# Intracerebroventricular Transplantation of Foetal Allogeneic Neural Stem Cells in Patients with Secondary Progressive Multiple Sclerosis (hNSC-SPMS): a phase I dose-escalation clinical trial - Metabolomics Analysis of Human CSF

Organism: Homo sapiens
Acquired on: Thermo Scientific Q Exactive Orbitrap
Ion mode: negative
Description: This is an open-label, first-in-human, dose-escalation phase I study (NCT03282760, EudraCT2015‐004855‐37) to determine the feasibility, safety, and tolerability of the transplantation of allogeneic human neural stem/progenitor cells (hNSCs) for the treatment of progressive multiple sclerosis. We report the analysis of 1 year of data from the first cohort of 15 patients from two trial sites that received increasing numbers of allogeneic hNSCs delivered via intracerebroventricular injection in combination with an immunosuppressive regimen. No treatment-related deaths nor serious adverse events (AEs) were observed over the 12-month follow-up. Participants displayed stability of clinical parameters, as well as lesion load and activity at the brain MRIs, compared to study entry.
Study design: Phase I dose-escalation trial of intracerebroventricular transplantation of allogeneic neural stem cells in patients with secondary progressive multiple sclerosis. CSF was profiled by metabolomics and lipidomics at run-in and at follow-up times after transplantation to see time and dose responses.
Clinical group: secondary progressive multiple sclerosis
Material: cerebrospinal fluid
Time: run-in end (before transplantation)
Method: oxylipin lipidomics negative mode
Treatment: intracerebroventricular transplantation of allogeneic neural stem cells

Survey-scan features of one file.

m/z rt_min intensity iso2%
387.0976 0.47 2.2e4 -
185.0463 0.47 2.2e4 -
571.1120 0.47 2.0e4 -
103.0136 0.48 2.0e4 -
246.9420 0.49 2.1e4 -
263.1152 0.49 3.1e4 -
132.0444 0.49 2.2e4 -
159.0556 0.49 2.1e4 -
238.1197 0.50 2.2e4 -
585.9813 0.50 2.1e4 -
447.0644 0.50 1.9e4 -
176.0922 0.51 2.7e4 -
231.1250 0.51 2.3e4 -
261.1358 0.51 2.2e4 -
243.1249 0.51 2.2e4 -
222.1245 0.51 2.4e4 -
200.9887 0.53 6.5e4 -
247.0311 0.53 4.2e4 -
302.9298 0.54 1.1e5 -
164.9437 0.54 1.1e5 -
173.0118 0.54 6.6e4 -
260.9192 0.54 5.9e4 -
260.9420 0.54 4.4e4 -
261.0470 0.54 3.9e4 -
164.9341 0.54 2.0e5 -
232.9235 0.54 1.3e5 -
421.8882 0.54 1.1e5 -
247.9112 0.54 6.8e4 -
143.0191 0.54 5.9e4 -
308.8863 0.54 5.8e4 -
434.8671 0.54 5.6e4 -
286.9576 0.54 5.5e4 -
416.9104 0.54 4.8e4 -
421.8371 0.54 4.5e4 -
197.0049 0.54 4.3e4 -
149.9496 0.54 4.2e4 -
153.9988 0.54 4.0e4 -
203.0044 0.55 2.3e5 -
290.9344 0.55 1.3e5 -
126.9876 0.55 9.2e4 -
263.9175 0.55 7.7e4 -
369.9605 0.55 6.8e4 -
331.0012 0.55 6.8e4 -
459.8708 0.55 6.8e4 -
224.0315 0.55 6.4e4 -
216.9951 0.55 5.5e4 -
305.9277 0.55 5.1e4 -
606.0387 0.55 5.1e4 -
275.0627 0.55 4.9e4 -
246.9679 0.55 4.8e4 -
316.8943 0.55 4.6e4 -
230.9088 0.55 4.2e4 -
313.9221 0.55 4.2e4 -
311.9705 0.55 4.1e4 -
168.9985 0.55 4.0e4 -
265.8775 0.55 3.9e4 -
423.8861 0.55 3.8e4 -
273.9113 0.55 3.8e4 -
127.9828 0.55 3.6e4 -
185.0300 0.55 3.6e4 -
271.9571 0.55 3.3e4 -
187.0092 0.55 3.2e4 -
315.0062 0.55 3.0e4 -
289.9231 0.55 3.0e4 -
114.9873 0.56 2.9e5 19
418.8895 0.56 2.7e5 52
389.8868 0.56 2.0e5 31
255.9802 0.56 1.5e5 29
159.9810 0.56 1.3e5 -
208.9606 0.56 1.1e5 -
516.8974 0.56 9.2e4 44
184.9028 0.56 8.0e4 -
422.8870 0.56 7.1e4 -
279.9118 0.56 6.5e4 -
532.8685 0.56 6.4e4 -
529.0913 0.56 5.9e4 -
154.9827 0.56 5.9e4 -
236.9326 0.56 5.8e4 -
146.9695 0.56 5.6e4 -
297.8784 0.56 5.0e4 -
243.0361 0.56 4.2e4 -
218.9663 0.56 4.0e4 -
393.8935 0.56 3.9e4 -
258.9791 0.56 3.3e4 -
290.9503 0.56 3.3e4 -
322.9416 0.56 3.0e5 28
358.9448 0.56 2.5e5 -
307.9073 0.56 2.2e5 -
472.9250 0.56 2.2e5 -
384.9605 0.56 2.1e5 29
501.9216 0.56 1.9e5 -
217.0202 0.56 1.9e5 -
502.9179 0.56 1.8e5 -
216.9689 0.56 1.6e5 -
276.9542 0.56 1.5e5 -
278.9152 0.56 1.4e5 -
150.9460 0.56 1.4e5 -
474.9228 0.56 1.4e5 -
136.9390 0.56 1.3e5 -
458.8694 0.56 1.2e5 -
360.9417 0.56 1.2e5 -
473.9262 0.56 1.2e5 -
359.9456 0.56 1.1e5 -
278.9251 0.56 1.1e5 -
398.9759 0.56 1.1e5 -
294.8802 0.56 1.1e5 -
160.9818 0.56 1.1e5 -
426.9191 0.56 1.0e5 -
256.9642 0.56 1.0e5 -
390.9168 0.56 9.9e4 -
361.8920 0.56 9.6e4 -
294.9466 0.56 9.5e4 -
330.9757 0.56 9.0e4 -
253.9645 0.56 8.9e4 -
277.9038 0.56 8.8e4 -
231.9161 0.56 8.5e4 -
498.9407 0.56 8.2e4 52
314.9700 0.56 8.2e4 -
243.9800 0.56 8.1e4 -
376.9105 0.56 8.1e4 -
276.9073 0.56 8.1e4 -
316.9854 0.56 7.5e4 -
102.9874 0.56 7.4e4 -
503.8676 0.56 7.4e4 -
308.9054 0.56 6.7e4 -
344.8887 0.56 6.7e4 -
248.9190 0.56 6.6e4 -
310.9861 0.56 6.3e4 -
460.8676 0.56 6.1e4 -
401.9506 0.56 5.9e4 -
427.9202 0.56 5.8e4 -
302.9142 0.56 5.5e4 -
378.9076 0.56 5.5e4 -
122.9509 0.56 5.5e4 -
266.8855 0.56 5.3e4 -
391.9177 0.56 4.8e4 -
220.9239 0.56 4.5e4 -
309.9048 0.56 4.5e4 -
267.9803 0.56 4.1e4 -
260.9509 0.56 4.1e4 -
205.0020 0.56 3.7e4 -
512.9564 0.56 3.6e4 -
280.9221 0.56 3.3e4 -
129.0033 0.57 1.7e5 -
120.9536 0.57 1.4e5 -
155.9780 0.57 1.4e5 -
269.9596 0.57 1.2e5 -
234.9350 0.57 1.0e5 -
289.9494 0.57 8.9e4 -
139.9829 0.57 8.8e4 -
142.9826 0.57 7.1e4 -
400.9734 0.57 5.7e4 -
298.8842 0.57 5.7e4 -
330.9497 0.57 5.4e4 -
296.8772 0.57 5.2e4 -
470.9046 0.57 5.2e4 -
280.9127 0.57 5.0e4 -
266.9250 0.57 4.9e4 -
461.8679 0.57 4.6e4 -
214.9531 0.57 3.8e4 -
172.9934 0.57 3.6e4 -
230.1509 0.57 3.4e4 -
299.0114 0.57 3.2e4 -
426.9322 0.57 1.8e5 45
380.9266 0.57 1.5e5 38
259.0787 0.57 1.3e5 -
412.8763 0.57 1.2e5 -
338.9674 0.57 9.6e4 -
457.8745 0.57 9.4e4 -
452.9478 0.57 6.4e4 -
455.9285 0.57 5.5e4 -
175.9680 0.57 5.4e4 -
352.9832 0.57 5.4e4 -
344.9238 0.57 4.8e4 -
158.7678 0.57 4.1e4 -
343.8937 0.58 1.0e5 -
312.9518 0.58 8.5e4 -
380.9390 0.59 1.8e5 -
292.9746 0.59 1.8e5 -
411.8810 0.59 1.6e5 -
440.8837 0.59 1.5e5 -
216.9368 0.59 1.5e5 -
270.9923 0.59 1.5e5 -
306.9899 0.59 1.2e5 -
285.0078 0.59 1.1e5 -
644.8463 0.59 1.0e5 -
297.9005 0.59 9.8e4 -
508.8711 0.59 9.7e4 -
338.9798 0.59 9.7e4 -
242.9434 0.59 8.6e4 -
327.0660 0.59 5.6e4 -
192.9282 0.59 5.5e4 -
727.8789 0.59 4.4e4 -
159.1865 0.59 4.1e4 -
258.9158 0.59 2.1e5 -
406.9671 0.59 1.5e5 -
329.9017 0.59 1.3e5 -
354.9094 0.59 1.0e5 -
261.9141 0.59 1.0e5 -
420.9830 0.59 9.9e4 -
